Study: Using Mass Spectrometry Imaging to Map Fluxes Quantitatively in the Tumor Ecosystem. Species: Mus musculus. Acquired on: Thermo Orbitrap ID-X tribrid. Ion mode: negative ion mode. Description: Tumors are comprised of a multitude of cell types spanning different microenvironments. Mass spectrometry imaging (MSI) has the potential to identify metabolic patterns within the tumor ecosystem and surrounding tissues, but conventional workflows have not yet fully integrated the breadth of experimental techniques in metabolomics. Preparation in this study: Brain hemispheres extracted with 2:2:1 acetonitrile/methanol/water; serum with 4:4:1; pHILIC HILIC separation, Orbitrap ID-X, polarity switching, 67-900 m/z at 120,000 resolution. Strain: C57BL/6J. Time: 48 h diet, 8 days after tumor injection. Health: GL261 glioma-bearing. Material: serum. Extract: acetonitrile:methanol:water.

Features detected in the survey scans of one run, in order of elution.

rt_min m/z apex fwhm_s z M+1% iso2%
7.88 236.108 2.5e3 47 - - -
7.92 172.959 1.2e5 31 - - -
7.92 93.002 1.0e5 49 - - -
7.92 154.948 9.8e4 29 - - -
7.92 157.124 8.1e4 47 - - -
7.92 293.177 3.6e4 42 1 15 -
7.92 95.980 2.4e4 35 1 8 -
7.92 83.025 1.4e4 42 - - -
7.92 100.986 9.8e3 16 - - -
7.92 194.939 9.0e3 38 - - -
7.92 259.022 8.9e3 13 - - -
7.92 91.040 7.0e3 44 - - -
7.92 176.044 6.0e3 33 - - -
7.92 232.925 5.8e3 35 - - -
7.92 135.045 5.3e3 60 - - -
7.92 235.956 4.8e3 33 - - -
7.92 256.905 4.5e3 31 - - -
7.92 75.962 4.5e3 38 - - -
7.92 255.226 4.4e3 31 - - -
7.92 260.026 4.4e3 9 - - -
7.92 262.032 4.1e3 11 - - -
7.92 261.029 3.7e3 9 - - -
7.92 188.939 3.6e3 31 - - -
7.92 228.932 3.5e3 29 - - -
7.92 234.932 3.5e3 29 - - -
7.92 166.959 3.2e3 38 - - -
7.92 134.866 3.1e3 18 - - -
7.92 162.960 3.1e3 20 - - -
7.92 256.908 2.7e3 11 - - -
7.92 87.046 2.6e3 40 - - -
7.92 90.010 2.6e3 51 - - -
7.92 122.968 2.6e3 16 - - -
7.92 80.975 2.6e3 42 - - -
7.92 188.941 2.5e3 24 - - -
7.96 118.942 2.4e4 18 - - -
7.96 196.940 7.4e3 29 - - -
7.96 166.957 7.0e3 33 - - -
7.96 122.968 4.4e3 22 - - -
7.96 144.975 4.3e3 35 - - -
7.96 75.009 3.8e3 35 - - -
7.96 176.929 3.7e3 33 - - -
7.96 76.972 2.9e3 40 - - -
7.99 98.956 2.2e4 11 - - -
7.99 94.983 1.2e4 20 - - -
7.99 101.024 9.6e3 38 - - -
7.99 107.934 6.9e3 47 - - -
7.99 255.242 5.4e3 66 - - -
7.99 262.953 3.7e3 18 - - -
7.99 74.991 3.6e3 47 - - -
7.99 112.988 3.5e3 47 - - -
7.99 91.024 3.3e3 49 - - -
7.99 73.029 3.3e3 35 - - -
7.99 143.109 3.0e3 42 - - -
7.99 303.233 2.5e3 68 - - -
8.03 88.988 9.2e4 16 - - -
8.03 95.952 1.7e4 13 1 11 -
8.03 158.935 9.8e3 13 - - -
8.03 231.992 6.6e3 11 - - -
8.03 216.921 4.2e3 11 - - -
8.03 236.912 4.0e3 16 - - -
8.03 238.901 3.9e3 13 - - -
8.03 224.906 3.8e3 18 - - -
8.03 354.873 3.6e3 16 - - -
8.03 274.897 3.2e3 11 - - -
8.03 94.984 3.2e3 38 - - -
8.03 260.883 2.5e3 13 - - -
8.03 276.887 2.5e3 11 - - -
8.03 99.045 2.5e3 66 - - -
8.07 118.943 1.4e5 11 - - -
8.07 270.926 2.6e4 9 - - -
8.07 105.936 1.2e4 9 - - -
8.07 252.915 9.8e3 11 - - -
8.07 260.873 6.5e3 9 - - -
8.07 216.919 5.7e3 11 - - -
8.07 95.981 4.8e3 13 - - -
8.07 158.936 4.3e3 11 - - -
8.07 134.916 3.7e3 13 - - -
8.07 172.960 3.4e3 18 - - -
8.07 274.011 2.9e3 9 - - -
8.10 216.910 1.5e5 9 - - -
8.10 92.035 1.5e5 7 - - -
8.10 174.938 1.3e5 11 - - -
8.10 130.023 2.6e4 11 1 14 8
8.10 336.859 1.9e4 9 - - -
8.10 270.928 1.4e4 13 - - -
8.10 154.064 7.8e3 13 - - -
8.10 238.891 7.6e3 11 - - -
8.10 138.971 6.7e3 16 - - -
8.10 238.894 5.6e3 11 - - -
8.10 358.841 5.4e3 9 - - -
8.10 252.917 5.2e3 11 - - -
8.10 156.927 4.7e3 9 - - -
8.10 409.001 4.4e3 9 - - -
8.10 138.972 4.0e3 20 - - -
8.10 218.905 4.0e3 9 - - -
8.10 111.010 3.7e3 9 - - -
8.10 232.883 3.6e3 11 - - -
8.10 254.904 3.3e3 9 - - -
8.10 357.077 3.1e3 9 - - -
8.10 218.907 2.9e3 9 - - -
8.10 354.067 2.8e3 9 - - -
8.14 175.016 1.4e5 9 1 6 5
8.14 129.020 1.3e5 11 1 2 5
8.14 196.924 5.6e4 7 - - -
8.14 85.030 4.8e4 11 1 14 -
8.14 111.009 1.4e4 9 - - -
8.14 414.856 5.9e3 11 - - -
8.14 512.824 4.4e3 9 - - -
8.14 434.829 3.0e3 11 - - -
8.14 282.953 2.9e3 13 - - -
8.18 314.881 2.9e4 13 - - -
8.18 294.906 1.7e4 26 - - -
8.18 194.935 1.7e4 20 - - -
8.18 548.895 4.3e3 11 - - -
8.18 412.848 3.6e3 11 - - -
8.18 392.861 2.8e3 13 - - -
8.22 194.931 2.6e4 9 1 7 88
8.22 470.871 1.3e4 19 - - -
8.22 568.838 9.3e3 13 - - -
8.22 472.834 8.6e3 15 - - -
8.22 129.021 5.8e3 9 - - -
8.22 79.958 4.8e3 17 - - -
8.22 216.912 4.7e3 20 - - -
8.22 96.930 4.4e3 17 - - -
8.22 780.874 3.5e3 11 - - -
8.22 490.843 3.5e3 11 - - -
8.25 96.962 9.5e4 17 1 4 11
8.25 194.934 2.9e4 13 - - -
8.25 96.963 2.0e4 17 - - -
8.25 78.961 1.2e4 6 - - -
8.25 174.015 6.8e3 11 - - -
8.25 648.799 4.3e3 15 - - -
8.25 570.802 4.2e3 15 - - -
8.25 611.147 3.6e3 9 - - -
8.25 744.803 2.8e3 11 - - -
8.29 624.853 5.2e4 13 - - -
8.29 97.959 2.6e4 13 - - -
8.29 195.927 2.1e4 17 - - -
8.29 370.892 1.4e4 13 - - -
8.29 546.857 1.2e4 11 - - -
8.29 294.893 7.6e3 11 - - -
8.29 604.910 5.6e3 11 - - -
8.29 216.934 5.1e3 19 - - -
8.29 470.858 4.9e3 15 - - -
8.29 246.994 4.2e3 19 - - -
8.29 176.917 3.4e3 20 - - -
8.32 96.963 6.5e4 13 1 6 68
8.32 194.932 4.5e4 13 1 4 51
8.32 96.964 2.9e4 9 - - -
8.32 96.957 2.5e4 11 - - -
8.32 194.935 1.9e4 13 - - -
8.32 194.920 1.0e4 13 - - -
8.32 800.817 9.7e3 11 - - -
8.32 272.917 8.9e3 15 - - -
8.32 272.932 8.5e3 17 - - -
8.32 96.964 8.3e3 24 - - -
8.32 194.938 7.6e3 9 - - -
8.32 350.907 6.8e3 17 - - -
8.32 350.932 5.7e3 15 - - -
8.32 272.913 3.0e3 19 - - -
8.32 81.953 2.8e3 13 - - -
8.36 86.975 8.9e4 37 - - -
8.36 214.937 2.6e4 112 - - -
8.36 351.311 9.1e3 50 - - -
8.36 246.992 8.8e3 15 - - -
8.36 195.928 7.0e3 20 - - -
8.36 646.835 5.9e3 17 - - -
8.36 682.907 5.0e3 17 - - -
8.36 173.424 4.9e3 22 - - -
8.36 194.918 4.8e3 15 - - -
8.36 96.953 4.6e3 13 - - -
8.36 315.850 4.1e3 30 - - -
8.39 403.832 7.0e3 28 - - -
8.39 548.855 6.4e3 22 - - -
8.39 138.937 6.3e3 26 - - -
8.39 230.917 3.8e3 46 - - -
8.39 174.885 3.4e3 32 - - -
8.39 216.936 3.3e3 17 - - -
8.39 256.950 2.7e3 52 - - -
8.43 94.991 3.4e4 17 - - -
8.43 372.891 1.6e4 39 1 12 8
8.43 91.031 1.2e4 39 - - -
8.43 350.935 1.0e4 17 - - -
8.43 160.931 9.2e3 11 - - -
8.43 350.909 8.2e3 26 - - -
8.43 203.937 5.1e3 26 - - -
8.43 200.953 4.7e3 81 - - -
8.43 256.947 4.5e3 30 - - -
8.43 142.921 3.5e3 11 - - -
8.43 598.836 3.4e3 37 - - -
8.43 751.832 3.2e3 13 - - -
8.43 430.289 3.0e3 30 - - -
8.43 674.845 3.0e3 11 - - -
8.43 273.927 2.8e3 17 - - -
8.43 137.967 2.8e3 145 - - -
8.43 203.939 2.8e3 22 - - -
8.47 702.851 5.6e4 39 1 7 6
8.47 78.960 1.8e4 19 - - -
8.47 130.089 1.0e4 19 - - -
8.47 538.859 9.6e3 55 - - -
